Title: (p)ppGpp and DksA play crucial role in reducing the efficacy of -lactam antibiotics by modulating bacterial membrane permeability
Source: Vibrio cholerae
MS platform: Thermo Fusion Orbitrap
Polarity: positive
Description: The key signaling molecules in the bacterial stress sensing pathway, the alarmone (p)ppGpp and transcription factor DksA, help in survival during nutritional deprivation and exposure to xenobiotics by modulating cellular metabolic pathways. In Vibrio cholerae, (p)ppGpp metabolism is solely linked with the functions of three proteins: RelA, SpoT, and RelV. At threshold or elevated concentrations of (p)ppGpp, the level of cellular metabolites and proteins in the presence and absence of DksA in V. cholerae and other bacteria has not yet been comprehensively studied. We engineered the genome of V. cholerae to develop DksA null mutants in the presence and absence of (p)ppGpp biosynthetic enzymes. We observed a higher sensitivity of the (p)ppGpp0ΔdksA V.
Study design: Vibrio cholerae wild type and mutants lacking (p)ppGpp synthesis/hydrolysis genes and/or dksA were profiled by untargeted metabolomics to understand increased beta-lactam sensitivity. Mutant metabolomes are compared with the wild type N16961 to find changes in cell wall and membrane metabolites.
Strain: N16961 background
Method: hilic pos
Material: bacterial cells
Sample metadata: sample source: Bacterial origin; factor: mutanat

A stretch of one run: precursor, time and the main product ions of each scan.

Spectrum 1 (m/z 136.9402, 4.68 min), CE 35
mz:101.9906 int:32 / mz:110.0352 int:64 / mz:119.0355 int:100 / mz:121.0888 int:42

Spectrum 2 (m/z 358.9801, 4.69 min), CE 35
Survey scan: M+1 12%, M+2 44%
mz:54.9838 int:8 / mz:59.9905 int:14 / mz:68.0251 int:8 / mz:88.0220 int:53 / mz:116.0533 int:100 / mz:118.0943 int:8 / mz:119.1586 int:9 / mz:197.8881 int:9 / mz:229.9736 int:21 / mz:298.2819 int:8 / mz:305.8387 int:10 / mz:314.9049 int:8 / mz:358.9821 int:47

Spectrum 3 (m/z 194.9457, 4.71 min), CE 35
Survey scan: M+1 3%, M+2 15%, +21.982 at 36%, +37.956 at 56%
mz:51.0609 int:81 / mz:59.0494 int:100 / mz:65.0669 int:94 / mz:65.9434 int:74 / mz:165.9700 int:79

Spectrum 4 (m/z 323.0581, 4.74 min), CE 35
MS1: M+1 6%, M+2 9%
mz:89.0603 int:24 / mz:98.1311 int:11 / mz:112.8963 int:14 / mz:178.8123 int:13 / mz:190.0130 int:27 / mz:191.0171 int:23 / mz:195.8557 int:12 / mz:239.8448 int:14 / mz:300.0699 int:13 / mz:323.0594 int:100

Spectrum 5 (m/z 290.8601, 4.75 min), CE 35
mz:57.0337 int:100 / mz:57.0623 int:33 / mz:115.0756 int:41 / mz:137.9428 int:30 / mz:159.0277 int:34 / mz:216.9283 int:66 / mz:236.8283 int:31 / mz:266.2012 int:39

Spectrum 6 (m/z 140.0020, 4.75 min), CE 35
mz:52.6582 int:88 / mz:59.7370 int:76 / mz:61.4465 int:89 / mz:69.0338 int:95 / mz:82.3075 int:76 / mz:87.4613 int:100 / mz:110.1974 int:77 / mz:117.7570 int:80 / mz:117.9258 int:75 / mz:131.6947 int:83 / mz:136.2669 int:87

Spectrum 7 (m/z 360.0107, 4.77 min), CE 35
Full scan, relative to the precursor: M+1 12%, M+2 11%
mz:58.9954 int:10 / mz:86.0966 int:19 / mz:88.0219 int:11 / mz:116.0534 int:12 / mz:119.9854 int:8 / mz:188.7941 int:9 / mz:201.1239 int:30 / mz:225.7780 int:9 / mz:227.9701 int:16 / mz:317.0722 int:8 / mz:360.0115 int:100

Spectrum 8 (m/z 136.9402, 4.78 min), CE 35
mz:95.0861 int:66 / mz:110.0354 int:82 / mz:119.0358 int:100

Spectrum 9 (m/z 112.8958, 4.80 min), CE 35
mz:58.6231 int:99 / mz:63.1516 int:91 / mz:78.6107 int:90 / mz:109.6699 int:100

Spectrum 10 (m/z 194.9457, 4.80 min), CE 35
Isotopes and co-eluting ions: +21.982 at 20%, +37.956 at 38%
mz:71.9523 int:78 / mz:85.0191 int:55 / mz:118.8876 int:61 / mz:135.0441 int:100 / mz:143.0469 int:60 / mz:177.0660 int:60 / mz:178.9694 int:64

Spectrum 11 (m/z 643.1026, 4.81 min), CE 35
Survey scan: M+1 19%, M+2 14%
mz:227.9695 int:6 / mz:360.0121 int:100

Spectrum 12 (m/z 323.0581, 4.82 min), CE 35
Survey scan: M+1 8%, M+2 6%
mz:61.9626 int:7 / mz:65.9849 int:8 / mz:89.0600 int:22 / mz:105.8953 int:8 / mz:119.0547 int:8 / mz:183.0597 int:9 / mz:190.0132 int:16 / mz:191.0162 int:11 / mz:323.0593 int:100

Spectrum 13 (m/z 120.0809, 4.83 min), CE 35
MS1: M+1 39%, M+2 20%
mz:77.0390 int:29 / mz:95.0496 int:29 / mz:103.0547 int:95 / mz:120.0814 int:100

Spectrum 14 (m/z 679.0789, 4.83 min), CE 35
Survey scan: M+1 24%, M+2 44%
mz:112.8963 int:41 / mz:322.0562 int:32 / mz:360.0122 int:100

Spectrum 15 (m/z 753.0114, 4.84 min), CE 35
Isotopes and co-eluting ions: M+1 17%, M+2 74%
mz:112.8962 int:6 / mz:122.0478 int:4 / mz:149.9921 int:7 / mz:150.0003 int:6 / mz:322.0562 int:100 / mz:360.0118 int:56 / mz:433.9448 int:19 / mz:632.8481 int:4 / mz:681.0621 int:11

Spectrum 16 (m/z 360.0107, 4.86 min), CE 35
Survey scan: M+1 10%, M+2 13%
mz:86.0970 int:14 / mz:106.0442 int:10 / mz:116.0533 int:13 / mz:190.0424 int:11 / mz:201.1244 int:18 / mz:227.9693 int:19 / mz:277.8545 int:11 / mz:360.0121 int:100

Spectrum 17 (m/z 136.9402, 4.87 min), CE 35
mz:64.9957 int:51 / mz:67.9522 int:46 / mz:70.0978 int:47 / mz:70.9908 int:47 / mz:98.8669 int:49 / mz:102.9238 int:57 / mz:119.0357 int:100

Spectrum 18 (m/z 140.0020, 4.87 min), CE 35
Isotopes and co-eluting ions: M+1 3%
mz:52.3131 int:96 / mz:56.2416 int:90 / mz:58.4796 int:88 / mz:63.3188 int:88 / mz:76.4296 int:86 / mz:83.2140 int:100 / mz:83.8708 int:89 / mz:106.6372 int:85 / mz:112.4850 int:83

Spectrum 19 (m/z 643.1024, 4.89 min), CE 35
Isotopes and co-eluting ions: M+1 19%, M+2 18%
mz:227.9691 int:6 / mz:360.0121 int:100

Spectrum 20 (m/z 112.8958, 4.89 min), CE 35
mz:77.9599 int:70 / mz:104.0233 int:100 / mz:105.1033 int:79

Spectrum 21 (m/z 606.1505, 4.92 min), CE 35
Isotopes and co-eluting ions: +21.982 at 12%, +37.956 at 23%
mz:190.0131 int:5 / mz:322.0561 int:100 / mz:323.0593 int:54

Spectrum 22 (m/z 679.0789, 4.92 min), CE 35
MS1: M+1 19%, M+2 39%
mz:112.8962 int:37 / mz:322.0561 int:34 / mz:360.0120 int:100

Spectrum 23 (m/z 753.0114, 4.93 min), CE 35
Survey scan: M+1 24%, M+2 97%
mz:149.9828 int:4 / mz:149.9987 int:5 / mz:190.0130 int:6 / mz:322.0562 int:100 / mz:360.0123 int:57 / mz:433.9441 int:18 / mz:681.0600 int:14

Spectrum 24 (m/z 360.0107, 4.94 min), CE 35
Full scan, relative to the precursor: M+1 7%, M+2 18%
mz:65.0374 int:11 / mz:84.0186 int:12 / mz:107.1373 int:12 / mz:116.0534 int:12 / mz:159.1330 int:12 / mz:180.0473 int:12 / mz:196.8011 int:13 / mz:201.1235 int:15 / mz:220.2303 int:12 / mz:227.9698 int:14 / mz:312.1555 int:13 / mz:336.9569 int:14 / mz:360.0119 int:100

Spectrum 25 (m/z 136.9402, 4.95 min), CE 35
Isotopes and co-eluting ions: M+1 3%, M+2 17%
mz:64.9719 int:90 / mz:80.9698 int:76 / mz:110.0351 int:72 / mz:119.0356 int:100

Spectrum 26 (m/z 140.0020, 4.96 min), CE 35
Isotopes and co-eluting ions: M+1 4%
mz:54.1289 int:74 / mz:60.7903 int:100 / mz:62.2215 int:89 / mz:85.1252 int:76 / mz:110.7177 int:86 / mz:125.1740 int:88 / mz:128.5914 int:87

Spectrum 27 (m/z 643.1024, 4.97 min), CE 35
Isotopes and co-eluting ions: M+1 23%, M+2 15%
mz:227.9690 int:6 / mz:360.0121 int:100

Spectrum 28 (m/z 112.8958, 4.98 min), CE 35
mz:53.7361 int:84 / mz:54.4559 int:74 / mz:62.9410 int:76 / mz:76.4988 int:70 / mz:80.1905 int:100

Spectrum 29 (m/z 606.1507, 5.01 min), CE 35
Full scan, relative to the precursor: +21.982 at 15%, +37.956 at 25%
mz:112.8959 int:4 / mz:190.0130 int:5 / mz:322.0561 int:100 / mz:323.0597 int:53

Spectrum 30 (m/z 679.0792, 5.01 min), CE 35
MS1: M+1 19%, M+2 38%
mz:112.8963 int:43 / mz:227.9685 int:4 / mz:322.0557 int:31 / mz:360.0120 int:100

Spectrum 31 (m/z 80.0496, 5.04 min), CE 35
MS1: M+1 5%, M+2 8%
mz:53.0390 int:9 / mz:80.0499 int:100

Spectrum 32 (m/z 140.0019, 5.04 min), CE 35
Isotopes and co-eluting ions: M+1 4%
mz:50.4360 int:79 / mz:54.3060 int:76 / mz:54.8017 int:75 / mz:62.3222 int:100 / mz:74.6687 int:83 / mz:81.4787 int:78 / mz:97.1204 int:87 / mz:106.4755 int:86 / mz:126.8354 int:83

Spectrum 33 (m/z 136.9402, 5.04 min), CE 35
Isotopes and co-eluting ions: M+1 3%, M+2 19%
mz:55.0293 int:40 / mz:67.0294 int:48 / mz:81.0700 int:43 / mz:94.0408 int:37 / mz:110.0353 int:73 / mz:119.0356 int:100

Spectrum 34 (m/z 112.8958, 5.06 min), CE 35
mz:54.7249 int:42 / mz:55.1550 int:42 / mz:58.7469 int:51 / mz:97.2768 int:46 / mz:108.2075 int:50 / mz:108.5090 int:46 / mz:112.8962 int:100

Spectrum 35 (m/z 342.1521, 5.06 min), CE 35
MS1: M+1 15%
mz:59.0608 int:100 / mz:85.9998 int:11 / mz:112.8962 int:32 / mz:114.8934 int:14 / mz:152.0573 int:78 / mz:172.1166 int:12 / mz:291.0266 int:12 / mz:327.3929 int:16 / mz:333.1168 int:12

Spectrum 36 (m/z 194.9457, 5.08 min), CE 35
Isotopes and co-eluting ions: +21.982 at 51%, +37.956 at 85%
mz:57.0755 int:37 / mz:59.0606 int:40 / mz:107.0494 int:70 / mz:135.0443 int:100 / mz:149.9587 int:39 / mz:149.9753 int:51 / mz:149.9903 int:66 / mz:149.9985 int:50 / mz:150.0062 int:59

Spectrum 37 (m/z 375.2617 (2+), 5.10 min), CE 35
mz:72.0812 int:11 / mz:83.0497 int:100 / mz:143.1315 int:10 / mz:158.1176 int:10 / mz:232.7355 int:10 / mz:276.8776 int:11 / mz:305.0833 int:9 / mz:329.6786 int:11 / mz:462.9138 int:10 / mz:591.4232 int:37 / mz:592.4286 int:15 / mz:610.7980 int:10 / mz:671.4947 int:11 / mz:678.8688 int:12

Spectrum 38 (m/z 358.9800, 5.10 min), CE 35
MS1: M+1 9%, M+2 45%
mz:59.9904 int:13 / mz:88.0221 int:52 / mz:116.0535 int:100 / mz:123.9782 int:8 / mz:137.0827 int:8 / mz:176.1703 int:9 / mz:200.9585 int:8 / mz:209.1476 int:8 / mz:229.9742 int:17 / mz:285.2436 int:8 / mz:358.9820 int:42

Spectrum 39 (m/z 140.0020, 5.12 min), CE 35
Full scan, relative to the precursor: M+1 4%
mz:59.5962 int:83 / mz:62.0042 int:82 / mz:84.6594 int:100 / mz:93.1465 int:94

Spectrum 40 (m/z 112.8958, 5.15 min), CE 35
mz:55.0415 int:33 / mz:112.8961 int:100

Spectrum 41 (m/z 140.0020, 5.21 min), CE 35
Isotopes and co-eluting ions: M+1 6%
mz:57.1476 int:75 / mz:59.8583 int:71 / mz:67.5238 int:78 / mz:75.6870 int:75 / mz:78.9016 int:100 / mz:80.4511 int:69 / mz:92.9040 int:79 / mz:100.6115 int:70 / mz:104.8276 int:83 / mz:106.2807 int:79 / mz:137.5653 int:77

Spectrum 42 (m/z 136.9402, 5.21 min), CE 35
mz:55.0292 int:34 / mz:81.0702 int:57 / mz:94.0401 int:58 / mz:110.0352 int:100 / mz:119.0359 int:74

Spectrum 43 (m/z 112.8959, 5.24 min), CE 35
mz:58.9710 int:36 / mz:64.0860 int:31 / mz:71.9461 int:38 / mz:105.0540 int:36 / mz:112.8960 int:100

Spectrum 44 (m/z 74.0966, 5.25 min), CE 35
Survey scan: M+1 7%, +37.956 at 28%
mz:67.3830 int:13 / mz:74.0968 int:100

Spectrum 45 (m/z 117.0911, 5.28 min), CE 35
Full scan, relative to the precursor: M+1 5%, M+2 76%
mz:59.0606 int:21 / mz:70.0656 int:10 / mz:72.0447 int:30 / mz:72.0812 int:100

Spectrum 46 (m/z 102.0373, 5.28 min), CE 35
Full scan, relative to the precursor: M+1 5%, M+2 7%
mz:60.0448 int:93 / mz:61.0287 int:14 / mz:74.0063 int:100 / mz:102.0377 int:92

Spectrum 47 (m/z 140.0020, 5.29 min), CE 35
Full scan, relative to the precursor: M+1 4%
mz:54.5085 int:66 / mz:58.0558 int:56 / mz:64.7498 int:56 / mz:65.6571 int:57 / mz:67.7259 int:67 / mz:69.0338 int:100 / mz:74.3492 int:78 / mz:91.4426 int:63 / mz:121.9448 int:60 / mz:122.4638 int:56

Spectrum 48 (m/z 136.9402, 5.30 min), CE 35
mz:82.0720 int:44 / mz:94.0401 int:64 / mz:103.8538 int:42 / mz:110.0352 int:89 / mz:119.0355 int:100

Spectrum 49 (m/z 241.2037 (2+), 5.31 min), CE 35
mz:50.6690 int:11 / mz:58.0655 int:50 / mz:71.3538 int:12 / mz:79.3217 int:10 / mz:98.9758 int:100 / mz:116.9865 int:43 / mz:123.1175 int:10 / mz:134.9970 int:11 / mz:140.0021 int:23 / mz:158.0128 int:15 / mz:174.1548 int:9 / mz:177.0072 int:19 / mz:351.4341 int:11 / mz:372.5437 int:10

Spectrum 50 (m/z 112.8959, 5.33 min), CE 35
mz:85.9381 int:50 / mz:112.8963 int:100

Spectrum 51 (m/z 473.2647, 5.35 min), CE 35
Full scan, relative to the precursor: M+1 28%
mz:59.0607 int:100 / mz:104.1335 int:8 / mz:112.8964 int:13 / mz:114.8934 int:6 / mz:133.0592 int:6 / mz:202.2565 int:6 / mz:206.8887 int:6 / mz:223.8478 int:6 / mz:224.8850 int:6 / mz:248.7559 int:7 / mz:356.8559 int:7

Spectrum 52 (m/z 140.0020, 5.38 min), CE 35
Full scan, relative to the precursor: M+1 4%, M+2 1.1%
mz:57.8982 int:68 / mz:69.0337 int:100 / mz:76.0214 int:70 / mz:81.9041 int:78 / mz:98.9846 int:74

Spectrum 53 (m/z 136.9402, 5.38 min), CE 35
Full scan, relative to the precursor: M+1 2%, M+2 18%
mz:81.0702 int:85 / mz:83.8873 int:52 / mz:94.0402 int:68 / mz:95.0858 int:71 / mz:111.9992 int:60 / mz:119.0357 int:100 / mz:127.9568 int:61

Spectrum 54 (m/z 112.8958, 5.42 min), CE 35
mz:53.0662 int:37 / mz:90.9409 int:31 / mz:112.8959 int:100

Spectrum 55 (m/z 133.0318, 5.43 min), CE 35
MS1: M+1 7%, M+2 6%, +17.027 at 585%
mz:56.5396 int:26 / mz:57.7279 int:25 / mz:59.6667 int:22 / mz:61.7285 int:25 / mz:75.3290 int:32 / mz:86.0967 int:100 / mz:96.4363 int:26 / mz:103.4705 int:29 / mz:119.0821 int:29

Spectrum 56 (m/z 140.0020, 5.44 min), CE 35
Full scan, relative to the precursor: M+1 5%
mz:56.4048 int:30 / mz:60.3460 int:28 / mz:66.3382 int:31 / mz:67.3745 int:27 / mz:73.7210 int:29 / mz:98.9844 int:100 / mz:100.7004 int:29

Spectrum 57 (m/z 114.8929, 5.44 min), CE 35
mz:55.0546 int:53 / mz:61.9068 int:29 / mz:69.0701 int:80 / mz:79.0545 int:100 / mz:83.9729 int:33 / mz:96.0812 int:74 / mz:97.0653 int:32 / mz:110.1448 int:34

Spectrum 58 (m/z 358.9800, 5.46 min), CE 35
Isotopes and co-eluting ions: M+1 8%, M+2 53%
mz:58.8955 int:12 / mz:59.0606 int:13 / mz:65.0066 int:12 / mz:88.0218 int:43 / mz:116.0533 int:100 / mz:124.1224 int:14 / mz:176.2253 int:11 / mz:204.2016 int:11 / mz:229.9745 int:13 / mz:282.0668 int:12 / mz:283.0089 int:14 / mz:293.8044 int:12 / mz:335.7083 int:14 / mz:358.9815 int:41

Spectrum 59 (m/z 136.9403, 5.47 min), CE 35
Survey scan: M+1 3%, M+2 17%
mz:62.0441 int:54 / mz:66.0055 int:55 / mz:81.0702 int:96 / mz:119.0358 int:100

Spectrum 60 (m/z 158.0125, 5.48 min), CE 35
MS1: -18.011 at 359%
mz:50.6452 int:33 / mz:58.0654 int:100 / mz:59.1506 int:45 / mz:62.4195 int:34 / mz:68.7452 int:36 / mz:78.3529 int:33 / mz:78.5899 int:32

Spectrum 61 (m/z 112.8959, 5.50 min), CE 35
mz:51.4879 int:49 / mz:60.8393 int:51 / mz:71.1978 int:53 / mz:78.6695 int:50 / mz:85.8967 int:53 / mz:106.1540 int:56 / mz:112.8961 int:100

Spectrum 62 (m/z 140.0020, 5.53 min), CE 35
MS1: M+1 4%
mz:52.5164 int:79 / mz:54.6528 int:88 / mz:63.5304 int:81 / mz:67.1412 int:78 / mz:70.8728 int:100 / mz:93.1548 int:88 / mz:97.6366 int:87 / mz:106.2594 int:81 / mz:116.3647 int:86

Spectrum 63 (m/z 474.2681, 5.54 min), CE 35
mz:59.0608 int:100 / mz:85.0455 int:6 / mz:112.8960 int:12 / mz:114.8934 int:8 / mz:183.1251 int:6 / mz:185.0919 int:6 / mz:265.0827 int:6 / mz:328.0638 int:8 / mz:379.9833 int:6 / mz:382.4030 int:6 / mz:465.5500 int:7

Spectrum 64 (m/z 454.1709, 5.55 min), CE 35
mz:86.9497 int:18 / mz:112.8963 int:100 / mz:114.8932 int:56 / mz:172.8957 int:18 / mz:253.1844 int:20 / mz:273.2943 int:20 / mz:309.1073 int:20 / mz:322.9705 int:34

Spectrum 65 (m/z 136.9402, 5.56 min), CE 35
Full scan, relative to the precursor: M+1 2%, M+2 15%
mz:81.0702 int:34 / mz:91.0545 int:100 / mz:119.0356 int:40

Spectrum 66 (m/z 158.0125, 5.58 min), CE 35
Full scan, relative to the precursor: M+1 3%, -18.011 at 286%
mz:58.0654 int:100 / mz:63.0825 int:38 / mz:70.0654 int:50 / mz:90.0095 int:41 / mz:93.1160 int:41 / mz:116.8420 int:42

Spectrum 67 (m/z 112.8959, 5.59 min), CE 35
mz:54.5340 int:56 / mz:57.4701 int:46 / mz:63.5019 int:50 / mz:64.2549 int:62 / mz:64.4764 int:46 / mz:70.6478 int:48 / mz:71.6554 int:48 / mz:90.6271 int:50 / mz:100.5900 int:49 / mz:105.1056 int:47 / mz:112.8960 int:100

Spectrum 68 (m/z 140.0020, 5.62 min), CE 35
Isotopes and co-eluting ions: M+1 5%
mz:69.0338 int:74 / mz:85.9806 int:44 / mz:98.9847 int:100 / mz:100.0695 int:47

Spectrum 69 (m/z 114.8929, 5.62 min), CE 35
mz:55.0181 int:33 / mz:55.0545 int:54 / mz:69.0702 int:71 / mz:79.0544 int:100 / mz:95.0495 int:33 / mz:96.0811 int:58

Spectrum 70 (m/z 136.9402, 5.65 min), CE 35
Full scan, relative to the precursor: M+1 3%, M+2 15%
mz:50.0672 int:52 / mz:50.0771 int:65 / mz:62.9191 int:53 / mz:81.0703 int:92 / mz:119.0359 int:100

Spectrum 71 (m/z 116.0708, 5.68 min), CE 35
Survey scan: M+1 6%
mz:70.0656 int:100 / mz:116.0711 int:12

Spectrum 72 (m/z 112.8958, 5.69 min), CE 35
mz:62.0850 int:54 / mz:68.0862 int:49 / mz:95.9189 int:53 / mz:98.9596 int:47 / mz:112.8961 int:100

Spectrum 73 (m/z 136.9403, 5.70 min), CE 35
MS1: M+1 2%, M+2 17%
mz:81.0701 int:100

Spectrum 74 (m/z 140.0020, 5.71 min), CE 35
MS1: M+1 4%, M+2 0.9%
mz:53.1793 int:100 / mz:68.3181 int:74 / mz:71.6396 int:86 / mz:103.5774 int:92 / mz:107.8690 int:80 / mz:114.0041 int:97 / mz:121.2021 int:81

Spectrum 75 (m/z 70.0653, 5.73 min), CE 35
mz:58.0210 int:46 / mz:58.2910 int:53 / mz:58.4699 int:49 / mz:70.0655 int:100

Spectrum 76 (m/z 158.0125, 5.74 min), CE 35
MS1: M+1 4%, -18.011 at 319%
mz:70.0655 int:100 / mz:78.9465 int:67

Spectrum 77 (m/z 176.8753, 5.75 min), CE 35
mz:74.0605 int:51 / mz:102.0986 int:37 / mz:115.0428 int:34 / mz:118.0866 int:73 / mz:131.0024 int:38 / mz:176.8759 int:100

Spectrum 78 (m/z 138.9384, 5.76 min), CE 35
mz:62.9413 int:41 / mz:69.0338 int:100 / mz:76.8946 int:44 / mz:121.0401 int:58

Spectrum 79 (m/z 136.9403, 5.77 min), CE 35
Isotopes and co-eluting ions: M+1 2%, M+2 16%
mz:54.0091 int:37 / mz:56.9137 int:51 / mz:94.0405 int:54 / mz:99.0415 int:42 / mz:119.0355 int:100

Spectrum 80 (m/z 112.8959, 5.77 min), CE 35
mz:60.1109 int:30 / mz:64.7043 int:28 / mz:64.8955 int:31 / mz:85.6520 int:29 / mz:93.5313 int:29 / mz:112.8961 int:100

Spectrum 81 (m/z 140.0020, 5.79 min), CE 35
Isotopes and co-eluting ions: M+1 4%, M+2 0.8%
mz:51.0421 int:67 / mz:53.3385 int:77 / mz:62.0548 int:73 / mz:64.3820 int:83 / mz:68.7190 int:76 / mz:77.5243 int:76 / mz:80.2791 int:84 / mz:90.1905 int:100 / mz:110.2942 int:83 / mz:114.1179 int:81 / mz:117.5090 int:80

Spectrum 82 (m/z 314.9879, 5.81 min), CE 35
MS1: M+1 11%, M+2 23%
mz:67.0867 int:67 / mz:95.1133 int:65 / mz:112.8960 int:64 / mz:126.1400 int:66 / mz:130.8875 int:61 / mz:144.1192 int:68 / mz:164.9351 int:81 / mz:176.8757 int:100 / mz:296.9777 int:84

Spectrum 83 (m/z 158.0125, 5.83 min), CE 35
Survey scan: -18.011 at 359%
mz:58.0653 int:100 / mz:83.0131 int:50 / mz:91.0137 int:50 / mz:142.1312 int:52

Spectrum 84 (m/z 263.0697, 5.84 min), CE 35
mz:53.9153 int:7 / mz:59.0494 int:9 / mz:100.0012 int:7 / mz:112.8963 int:100 / mz:114.8934 int:40 / mz:140.0836 int:8 / mz:142.0326 int:45 / mz:170.0272 int:10 / mz:172.0206 int:8

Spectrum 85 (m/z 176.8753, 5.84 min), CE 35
mz:51.1091 int:34 / mz:68.1752 int:32 / mz:72.2513 int:29 / mz:82.2371 int:29 / mz:89.8976 int:31 / mz:104.5108 int:31 / mz:107.5600 int:28 / mz:162.2906 int:29 / mz:176.8761 int:100

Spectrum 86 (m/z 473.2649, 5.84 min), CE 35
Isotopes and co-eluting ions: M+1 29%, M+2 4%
mz:51.9094 int:6 / mz:52.9667 int:5 / mz:59.0608 int:100 / mz:63.9209 int:6 / mz:83.0159 int:5 / mz:87.0860 int:5 / mz:112.8962 int:11 / mz:114.8932 int:6 / mz:114.9501 int:6 / mz:126.1338 int:5 / mz:188.8289 int:6 / mz:338.9523 int:5 / mz:465.1930 int:6

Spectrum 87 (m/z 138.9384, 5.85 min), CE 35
mz:61.0032 int:52 / mz:69.0338 int:100 / mz:93.0450 int:72 / mz:94.9299 int:44

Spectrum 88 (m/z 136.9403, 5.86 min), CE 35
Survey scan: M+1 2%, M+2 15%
mz:54.0301 int:56 / mz:63.9058 int:57 / mz:79.0038 int:64 / mz:81.0703 int:100 / mz:94.0080 int:73 / mz:112.9172 int:58 / mz:124.8565 int:57

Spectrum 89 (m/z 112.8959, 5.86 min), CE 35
mz:65.9271 int:50 / mz:97.0563 int:53 / mz:112.8961 int:100

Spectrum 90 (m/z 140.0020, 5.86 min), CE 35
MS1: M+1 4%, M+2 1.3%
mz:55.5040 int:84 / mz:66.3840 int:100 / mz:83.7966 int:83 / mz:95.6550 int:83 / mz:96.2137 int:75 / mz:97.4021 int:76 / mz:116.8337 int:93 / mz:119.8625 int:78

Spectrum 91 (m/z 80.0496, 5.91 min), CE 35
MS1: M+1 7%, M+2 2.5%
mz:58.7843 int:2 / mz:80.0500 int:100
